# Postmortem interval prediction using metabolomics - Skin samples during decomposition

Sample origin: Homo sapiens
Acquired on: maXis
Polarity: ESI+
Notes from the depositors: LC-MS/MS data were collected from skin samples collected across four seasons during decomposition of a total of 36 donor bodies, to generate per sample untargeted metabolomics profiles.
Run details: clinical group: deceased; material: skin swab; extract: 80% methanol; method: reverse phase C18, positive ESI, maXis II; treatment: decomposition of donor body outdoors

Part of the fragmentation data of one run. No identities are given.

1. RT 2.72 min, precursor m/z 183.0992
Mass         rel_int
-------------------------
93.066       28
111.091      19
113.960      18
115.011      12
125.051      22
137.100      25
142.954      14
153.031      17
155.057      19
159.968      87
167.078      17
167.116      30
179.061      22
183.098      999

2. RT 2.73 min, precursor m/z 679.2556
Mass         rel_int
-------------------------
337.105      454
338.107      148
339.111      42
365.136      999
366.140      155
367.135      45
519.115      35

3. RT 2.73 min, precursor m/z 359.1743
Mass         rel_int
-------------------------
105.026      348
142.123      214
143.084      253
163.076      999
164.073      259
171.098      187
172.119      178
173.059      178
173.097      214
197.119      250
199.016      172
216.144      196
233.072      232
359.177      366

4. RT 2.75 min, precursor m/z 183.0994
Mass         rel_int
-------------------------
95.054       122
97.106       137
107.083      112
141.956      101
155.072      80
159.941      101
159.973      217
183.099      999

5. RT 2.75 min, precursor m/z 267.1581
Mass         rel_int
-------------------------
91.049       50
93.075       33
98.067       67
169.122      50
207.096      36
208.102      44
215.040      42
220.022      42
229.077      42
249.092      71
249.107      70
250.116      88
265.130      48
267.156      999

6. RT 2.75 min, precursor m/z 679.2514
Mass         rel_int
-------------------------
243.089      42
336.116      32
337.008      31
337.036      60
337.101      379
337.171      44
338.068      50
338.107      74
339.174      31
365.060      64
365.135      999
366.138      180
367.135      56
367.190      38

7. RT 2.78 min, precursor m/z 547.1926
Mass         rel_int
-------------------------
233.080      168
268.088      46
285.134      55
286.068      48
323.131      55
337.025      73
337.106      999
337.169      47
338.063      39
338.107      226
348.058      42
395.047      44
435.138      37
511.321      40

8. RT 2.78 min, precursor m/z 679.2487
Mass         rel_int
-------------------------
337.105      557
338.114      98
365.030      53
365.135      999
366.107      87
366.140      200

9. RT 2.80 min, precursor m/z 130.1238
Mass         rel_int
-------------------------
102.093      153
130.122      999

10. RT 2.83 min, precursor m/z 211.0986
Mass         rel_int
-------------------------
95.085       143
104.998      105
105.035      447
109.064      86
149.059      999
151.118      89
165.105      78
175.098      75
177.090      75
183.124      80
193.133      138
194.171      84
195.167      83
211.099      126

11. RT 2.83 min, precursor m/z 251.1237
Mass         rel_int
-------------------------
109.100      74
125.048      50
125.084      53
125.094      52
132.064      59
135.054      62
141.087      53
160.083      60
170.061      52
171.101      61
184.108      89
209.076      46
219.103      58
251.126      999

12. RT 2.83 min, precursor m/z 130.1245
Mass         rel_int
-------------------------
130.076      252
130.121      999

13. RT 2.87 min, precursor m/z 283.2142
Mass         rel_int
-------------------------
112.089      333
123.043      345
133.082      105
181.050      223
181.093      90
199.176      96
200.092      105
217.056      92
239.031      93
243.055      95
265.130      170
265.253      269
266.256      185
283.213      999

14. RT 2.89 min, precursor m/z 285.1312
Mass         rel_int
-------------------------
75.043       35
177.140      33
183.148      32
193.016      30
215.200      33
234.118      29
265.233      29
266.132      32
266.154      41
267.110      30
283.135      51
283.166      41
283.205      87
285.131      999

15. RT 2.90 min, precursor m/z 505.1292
Mass         rel_int
-------------------------
145.050      202
174.053      185
233.083      275
263.082      190
266.139      267
267.154      489
270.061      185
285.132      220
319.099      223
327.203      205
337.107      331
365.087      243
503.225      252
505.124      999

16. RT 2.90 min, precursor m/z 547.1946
Mass         rel_int
-------------------------
179.076      58
225.085      61
229.878      52
233.022      67
233.082      101
236.136      77
267.160      52
285.137      348
286.123      84
309.193      58
337.100      999
338.109      393
397.233      57
545.208      163

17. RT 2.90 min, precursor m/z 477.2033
Mass         rel_int
-------------------------
135.082      301
178.060      301
233.073      636
235.055      283
261.105      327
265.093      291
265.142      618
267.158      999
268.118      233
268.144      341
268.170      316
315.089      243
319.109      254
475.200      254

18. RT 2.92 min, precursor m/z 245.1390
Mass         rel_int
-------------------------
123.083      564
125.084      820
135.081      474
178.094      576
185.115      589
189.110      589
200.122      781
209.145      384
211.131      833
227.076      269
227.130      987
228.167      999

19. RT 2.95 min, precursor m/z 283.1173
Mass         rel_int
-------------------------
105.034      69
109.108      109
121.106      83
158.026      70
164.081      78
167.975      90
173.088      84
195.104      75
257.101      68
263.099      97
264.146      69
265.252      78
267.162      96
283.116      999

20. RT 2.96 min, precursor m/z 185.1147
Mass         rel_int
-------------------------
96.938       15
107.065      14
115.116      33
117.963      19
125.106      23
130.119      7
145.934      29
160.920      16
163.115      27
167.097      30
167.215      23
170.057      20
176.158      27
185.115      999

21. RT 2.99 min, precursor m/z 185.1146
Mass         rel_int
-------------------------
81.073       34
85.117       11
96.090       52
105.033      105
112.114      19
123.116      56
139.068      44
139.121      29
144.139      40
149.137      53
159.974      31
161.067      42
163.074      56
185.113      999

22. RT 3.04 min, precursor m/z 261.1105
Mass         rel_int
-------------------------
93.069       86
103.069      59
143.109      60
157.056      62
179.147      66
188.069      79
189.109      120
215.122      71
227.130      130
239.266      113
242.185      74
243.129      77
245.127      118
261.110      999

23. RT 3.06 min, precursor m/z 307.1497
Mass         rel_int
-------------------------
119.956      453
123.063      489
153.038      453
159.078      518
167.071      352
178.040      597
179.115      359
183.038      388
244.093      518
262.214      439
265.140      403
285.047      481
303.085      388
305.224      999

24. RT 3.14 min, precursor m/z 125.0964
Mass         rel_int
-------------------------
84.956       203
102.965      36
125.098      999

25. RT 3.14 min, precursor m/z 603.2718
Mass         rel_int
-------------------------
185.082      405
191.063      213
210.088      250
245.072      230
256.085      310
307.153      253
337.104      742
365.140      695
367.091      236
415.161      999
416.150      230
416.183      331
502.215      226
601.296      277

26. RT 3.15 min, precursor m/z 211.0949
Mass         rel_int
-------------------------
93.068       64
95.077       50
98.982       135
105.029      165
141.095      27
149.024      60
149.054      228
162.002      58
179.156      64
191.103      71
193.122      44
193.163      49
194.138      44
211.093      999

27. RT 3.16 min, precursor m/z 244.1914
Mass         rel_int
-------------------------
91.045       227
101.062      227
107.050      361
128.111      216
135.113      252
145.078      234
145.097      310
163.106      357
173.086      397
181.128      260
191.099      566
198.189      404
209.116      999
227.131      887

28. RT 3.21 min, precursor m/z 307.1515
Mass         rel_int
-------------------------
93.072       97
121.058      95
191.073      97
227.136      124
248.128      204
249.093      101
249.147      111
267.104      124
270.188      109
278.052      115
283.026      101
287.153      111
288.146      166
307.149      999

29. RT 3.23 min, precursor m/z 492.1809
Mass         rel_int
-------------------------
174.060      230
209.983      251
218.093      296
227.086      209
249.108      268
260.164      230
270.094      219
281.132      466
283.153      707
305.115      282
324.138      261
348.096      237
350.116      999
439.099      216

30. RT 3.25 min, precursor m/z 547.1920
Mass         rel_int
-------------------------
233.077      149
337.025      37
337.104      999
338.053      32
338.107      189
339.113      45

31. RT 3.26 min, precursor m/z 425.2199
Mass         rel_int
-------------------------
105.035      324
149.060      999
150.048      134
150.063      120
151.067      346
177.115      124
211.051      111
211.093      224
212.103      252
213.106      411
233.083      115
249.244      124
423.195      165
423.240      173

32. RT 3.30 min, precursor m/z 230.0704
Mass         rel_int
-------------------------
105.034      999
106.037      223
149.054      214
150.060      222
153.128      137
160.985      330
179.003      257
197.009      551
207.054      151
212.099      276
215.023      768
216.028      193
225.062      130
230.071      745

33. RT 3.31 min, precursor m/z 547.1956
Mass         rel_int
-------------------------
233.079      150
337.104      999
338.107      205
339.111      43

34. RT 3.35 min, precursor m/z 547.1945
Mass         rel_int
-------------------------
233.076      157
337.105      999
338.105      207
339.116      45

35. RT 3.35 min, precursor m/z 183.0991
Mass         rel_int
-------------------------
95.079       121
96.080       165
123.067      109
124.085      26
159.973      181
160.974      100
164.113      86
165.090      76
167.092      125
177.955      70
183.099      999

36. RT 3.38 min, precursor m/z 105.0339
Mass         rel_int
-------------------------
105.005      145
105.035      999
105.076      137
105.095      25

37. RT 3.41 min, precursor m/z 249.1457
Mass         rel_int
-------------------------
90.956       71
117.092      62
129.054      41
171.065      58
179.100      64
191.104      75
197.013      61
209.090      31
233.159      43
249.143      999

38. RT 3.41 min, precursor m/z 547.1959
Mass         rel_int
-------------------------
233.077      178
337.104      999
338.111      231

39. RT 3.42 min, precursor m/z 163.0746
Mass         rel_int
-------------------------
105.037      412
139.987      87
163.072      999

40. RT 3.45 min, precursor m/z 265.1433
Mass         rel_int
-------------------------
100.067      543
133.099      766
139.037      495
173.143      853
191.065      611
211.149      621
217.077      543
223.059      534
229.090      999
239.114      534
247.125      659
248.136      553
254.073      514
263.115      495

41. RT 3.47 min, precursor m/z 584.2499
Mass         rel_int
-------------------------
107.049      344
124.041      209
187.105      217
250.072      202
267.131      460
268.047      253
268.077      951
269.087      734
286.100      262
331.132      231
338.114      221
412.205      202
469.096      200
584.252      999

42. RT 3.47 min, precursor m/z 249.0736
Mass         rel_int
-------------------------
101.027      102
129.053      426
130.043      85
130.882      37
134.124      26
197.001      49
202.939      104
203.115      69
213.117      76
230.143      90
246.092      71
247.131      62
249.077      999

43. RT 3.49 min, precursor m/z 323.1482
Mass         rel_int
-------------------------
113.062      49
141.072      54
168.101      53
175.076      55
194.020      51
247.237      60
265.255      61
289.169      72
291.056      77
304.154      50
306.206      75
321.125      54
321.168      93
323.147      999

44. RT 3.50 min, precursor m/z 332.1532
Mass         rel_int
-------------------------
101.024      67
105.034      97
149.023      128
149.059      999
165.091      76
225.018      76
225.051      76
226.100      71
229.101      72
246.076      79
253.095      69
285.077      70
313.109      108
330.185      122

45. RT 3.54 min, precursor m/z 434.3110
Mass         rel_int
-------------------------
165.080      87
172.132      102
181.056      69
209.117      143
229.137      158
230.155      91
231.104      78
233.077      233
249.140      72
265.108      89
320.208      78
415.247      67
432.271      89
434.308      999

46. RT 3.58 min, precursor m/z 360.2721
Mass         rel_int
-------------------------
144.142      117
163.075      423
164.079      177
172.129      141
174.151      293
216.149      133
226.145      106
228.159      111
244.149      186
293.209      205
311.221      128
340.251      106
358.246      554
360.274      999

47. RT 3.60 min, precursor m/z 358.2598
Mass         rel_int
-------------------------
105.031      60
163.070      92
172.132      240
174.153      151
202.148      67
216.148      57
226.147      62
244.155      137
246.137      54
246.165      54
293.188      51
293.215      72
342.261      77
358.261      999

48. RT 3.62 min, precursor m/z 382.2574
Mass         rel_int
-------------------------
195.125      397
214.146      295
223.007      282
235.194      295
243.086      342
274.181      282
295.134      277
323.203      286
363.209      325
364.245      354
365.183      346
380.180      277
380.217      435
382.254      999

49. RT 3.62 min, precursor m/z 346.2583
Mass         rel_int
-------------------------
142.125      69
149.011      70
153.088      68
163.070      121
211.132      131
230.137      134
231.141      77
309.205      143
311.220      83
326.195      83
326.235      102
327.224      92
344.261      94
346.263      999

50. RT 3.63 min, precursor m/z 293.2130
Mass         rel_int
-------------------------
91.043       568
97.108       599
105.040      568
115.036      704
132.078      662
151.114      820
173.078      599
175.088      610
176.067      578
178.051      673
187.136      999
188.122      768
232.184      683
276.207      799

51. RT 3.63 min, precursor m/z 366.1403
Mass         rel_int
-------------------------
105.018      88
114.084      97
121.104      104
167.043      175
177.133      117
199.100      85
228.162      88
232.119      97
257.161      89
347.233      97
364.148      90
364.180      109
364.243      274
366.142      999

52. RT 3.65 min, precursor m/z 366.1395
Mass         rel_int
-------------------------
172.132      121
181.112      91
237.090      105
243.083      151
247.101      115
251.175      151
275.168      124
293.211      128
294.211      170
307.087      93
349.198      106
360.326      95
364.251      106
366.137      999

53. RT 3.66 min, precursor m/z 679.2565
Mass         rel_int
-------------------------
131.087      39
185.130      31
337.107      354
338.101      106
339.119      34
365.135      999
365.194      39
366.142      161
367.146      35
369.218      34
677.375      32

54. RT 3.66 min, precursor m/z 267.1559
Mass         rel_int
-------------------------
95.081       91
123.044      150
126.093      95
127.045      105
133.076      132
165.090      100
173.103      123
189.124      83
221.165      133
249.151      95
249.187      194
251.151      118
265.133      138
267.153      999

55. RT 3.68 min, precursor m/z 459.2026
Mass         rel_int
-------------------------
152.069      45
164.108      42
173.115      51
184.126      109
233.015      66
233.078      999
234.080      96
249.073      102
249.110      718
250.111      201
442.283      113
457.205      58
457.239      51
457.305      44

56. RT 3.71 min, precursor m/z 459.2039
Mass         rel_int
-------------------------
148.062      222
177.115      529
184.130      189
233.029      256
233.075      999
247.086      208
249.109      806
249.153      225
311.220      346
442.289      187
457.178      204
457.215      183
457.263      239
457.346      180

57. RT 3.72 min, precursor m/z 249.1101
Mass         rel_int
-------------------------
123.080      841
124.089      543
133.092      438
197.979      491
203.074      912
203.100      754
204.140      999
217.022      578
232.124      631
239.030      614
244.993      578

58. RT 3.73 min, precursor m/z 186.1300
Mass         rel_int
-------------------------
107.090      222
125.089      174
127.025      193
132.012      76
133.102      171
149.072      168
151.080      136
161.978      143
163.022      168
163.113      999
169.092      203
169.126      108
186.131      583

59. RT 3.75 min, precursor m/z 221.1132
Mass         rel_int
-------------------------
102.092      738
105.071      680
149.086      999
156.071      767
163.062      680
175.141      579
185.117      767
203.110      666

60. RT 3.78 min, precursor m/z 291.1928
Mass         rel_int
-------------------------
105.038      281
121.103      281
135.050      351
143.087      301
161.080      331
161.099      527
209.074      291
211.140      336
232.157      316
236.070      291
246.227      371
273.188      999
274.199      301
289.142      678

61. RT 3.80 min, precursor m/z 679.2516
Mass         rel_int
-------------------------
176.117      35
190.077      43
220.179      35
265.145      39
337.104      500
338.064      52
338.117      63
339.108      52
351.190      39
365.047      58
365.135      999
365.193      40
366.138      296
367.153      38

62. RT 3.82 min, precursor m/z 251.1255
Mass         rel_int
-------------------------
83.088       45
96.045       32
100.113      32
146.103      32
166.069      31
173.987      27
207.098      20
223.138      23
251.124      999

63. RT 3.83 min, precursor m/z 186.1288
Mass         rel_int
-------------------------
95.073       251
99.081       186
111.082      149
112.104      105
121.102      164
125.050      161
139.110      136
145.104      161
151.106      164
163.068      161
163.116      999
163.974      53
164.111      171
181.130      223

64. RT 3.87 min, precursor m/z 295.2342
Mass         rel_int
-------------------------
120.083      90
121.103      85
149.063      125
181.018      100
189.127      95
195.151      99
209.111      139
215.018      88
249.127      90
260.117      83
276.211      96
277.180      90
277.226      122
295.235      999

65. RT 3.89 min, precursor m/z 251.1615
Mass         rel_int
-------------------------
169.116      46
190.136      49
191.033      59
191.100      85
192.115      47
195.103      31
199.016      34
203.989      51
206.102      43
232.080      37
234.153      47
247.095      49
249.161      52
251.162      999

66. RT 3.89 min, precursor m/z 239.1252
Mass         rel_int
-------------------------
105.034      192
126.067      99
163.060      123
164.084      72
171.138      63
178.095      72
193.113      60
193.986      63
197.091      57
221.206      140
222.159      66
223.106      72
233.024      65
239.125      999

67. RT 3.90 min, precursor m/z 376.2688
Mass         rel_int
-------------------------
85.100       142
126.133      106
149.061      104
172.141      131
191.104      172
195.124      213
195.156      165
197.098      104
200.099      129
217.150      140
348.174      109
356.242      104
374.257      203
376.265      999

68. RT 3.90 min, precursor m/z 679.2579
Mass         rel_int
-------------------------
123.084      35
328.187      37
337.102      500
338.121      66
339.213      34
341.154      33
365.044      40
365.135      999
366.136      204
677.380      35

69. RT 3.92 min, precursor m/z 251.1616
Mass         rel_int
-------------------------
105.067      984
164.111      724
171.091      724
191.102      651
206.188      999
211.128      666
214.998      507

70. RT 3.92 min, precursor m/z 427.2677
Mass         rel_int
-------------------------
131.085      51
172.134      52
174.116      53
215.185      51
233.067      51
293.216      79
335.214      104
349.131      85
368.248      54
393.122      65
410.290      78
425.214      205
425.245      124
427.263      999

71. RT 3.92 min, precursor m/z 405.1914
Mass         rel_int
-------------------------
151.072      885
161.087      618
163.081      571
165.119      590
209.064      590
209.115      637
245.145      999
251.119      618
269.117      609
337.112      980
359.112      657
366.034      657
386.124      675
403.157      752

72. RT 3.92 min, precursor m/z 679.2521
Mass         rel_int
-------------------------
185.101      35
195.118      33
259.172      43
337.045      47
337.102      420
338.107      152
353.184      37
365.033      60
365.136      999
366.142      185
367.133      94
367.206      55
383.183      33
413.238      44

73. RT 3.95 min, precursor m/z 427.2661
Mass         rel_int
-------------------------
99.049       70
169.087      70
230.175      42
238.157      42
252.135      41
261.096      60
316.192      46
335.228      41
380.182      45
393.193      46
408.277      42
409.247      53
425.228      133
427.267      999

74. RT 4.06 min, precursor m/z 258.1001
Mass         rel_int
-------------------------
105.032      350
106.035      115
160.989      214
163.073      478
164.078      410
165.072      222
178.997      179
197.018      226
215.024      847
216.010      96
239.132      214
240.107      137
240.131      367
258.099      999

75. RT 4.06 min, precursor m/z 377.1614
Mass         rel_int
-------------------------
105.034      289
149.054      125
173.043      151
178.998      131
197.006      153
200.067      145
209.072      124
249.031      115
258.106      999
295.083      243
296.087      171
313.087      302
361.181      140
375.180      118

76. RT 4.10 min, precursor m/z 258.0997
Mass         rel_int
-------------------------
117.092      304
118.093      278
160.993      716
163.076      999
164.078      733
179.005      826
191.058      291
196.983      284
197.010      579
215.017      942
239.132      304
240.132      984
240.195      304
258.102      781

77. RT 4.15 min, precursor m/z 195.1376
Mass         rel_int
-------------------------
81.071       93
93.070       228
95.087       118
97.065       51
107.085      165
121.103      54
133.103      126
135.118      143
136.112      47
149.133      246
159.117      98
167.140      63
177.129      222
195.135      999

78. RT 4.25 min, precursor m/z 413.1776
Mass         rel_int
-------------------------
143.072      320
149.059      999
193.085      739
203.100      584
209.114      422
235.140      363
247.120      332
307.121      766
308.134      336
351.144      509
354.234      312
357.253      316
385.183      584
411.204      458

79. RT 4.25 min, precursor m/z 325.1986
Mass         rel_int
-------------------------
83.047       321
143.097      334
149.058      999
153.093      495
153.124      317
216.030      321
219.124      356
224.113      369
269.105      378
275.090      330
289.175      317
295.232      395
323.188      934
323.282      669

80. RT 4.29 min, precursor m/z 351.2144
Mass         rel_int
-------------------------
86.055       25
173.103      23
180.102      25
261.078      22
261.144      40
263.062      23
277.212      26
332.218      24
333.172      39
333.215      23
349.064      22
349.202      233
349.243      23
351.212      999

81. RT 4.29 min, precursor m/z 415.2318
Mass         rel_int
-------------------------
97.100       242
125.097      426
171.103      233
175.102      290
228.138      246
233.076      255
259.095      397
261.101      553
262.116      339
272.216      189
398.323      189
413.227      161
413.263      155
415.227      999

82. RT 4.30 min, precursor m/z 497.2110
Mass         rel_int
-------------------------
259.045      56
259.094      634
260.097      90
261.110      999
262.106      88

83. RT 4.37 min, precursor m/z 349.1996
Mass         rel_int
-------------------------
107.088      67
121.097      69
133.099      61
204.074      67
247.079      91
275.207      68
277.224      71
284.943      70
293.215      100
322.000      61
347.190      138
347.239      79
347.264      85
349.198      999

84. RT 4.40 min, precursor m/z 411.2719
Mass         rel_int
-------------------------
139.965      230
179.147      254
226.177      999
228.200      462
235.136      254
237.120      369
259.133      226
261.107      261
269.096      320
277.140      307
277.220      304
295.204      344
391.243      220
409.261      980

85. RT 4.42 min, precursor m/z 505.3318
Mass         rel_int
-------------------------
205.058      65
227.127      51
233.066      57
233.173      52
261.123      65
265.144      58
277.217      80
320.023      46
322.239      47
343.191      59
349.164      54
487.288      73
503.233      56
505.334      999

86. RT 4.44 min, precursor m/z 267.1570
Mass         rel_int
-------------------------
95.045       121
113.091      93
147.111      117
158.008      93
166.137      146
183.095      99
203.145      97
205.093      117
241.147      109
248.156      119
249.176      130
251.122      103
263.008      95
267.158      999

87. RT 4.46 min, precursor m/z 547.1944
Mass         rel_int
-------------------------
184.075      39
232.162      37
233.074      157
251.165      37
307.149      43
333.173      40
335.133      42
337.100      999
338.057      39
338.105      277
351.220      51
545.228      39
545.298      40
545.342      97

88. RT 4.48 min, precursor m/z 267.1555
Mass         rel_int
-------------------------
109.068      99
139.095      97
145.036      122
155.032      97
168.082      120
168.099      93
195.177      120
205.113      93
214.999      126
242.989      107
248.172      97
249.151      310
249.189      149
267.154      999

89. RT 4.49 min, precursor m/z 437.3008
Mass         rel_int
-------------------------
95.063       89
109.083      93
116.070      107
118.034      110
186.037      89
189.086      126
224.125      124
249.043      100
284.027      106
287.153      96
377.145      112
435.200      165
435.266      280
437.300      999

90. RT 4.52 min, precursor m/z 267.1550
Mass         rel_int
-------------------------
119.079      401
179.002      217
185.106      296
197.152      421
205.130      296
229.067      269
248.135      263
249.144      999
249.175      342
249.195      348
251.097      210
255.084      283
261.102      296
263.052      329

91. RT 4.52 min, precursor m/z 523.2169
Mass         rel_int
-------------------------
95.082       96
117.076      90
223.033      98
260.242      89
261.107      251
262.101      97
335.223      93
347.160      90
399.104      98
403.166      128
464.215      134
521.264      182
521.343      172
523.217      999
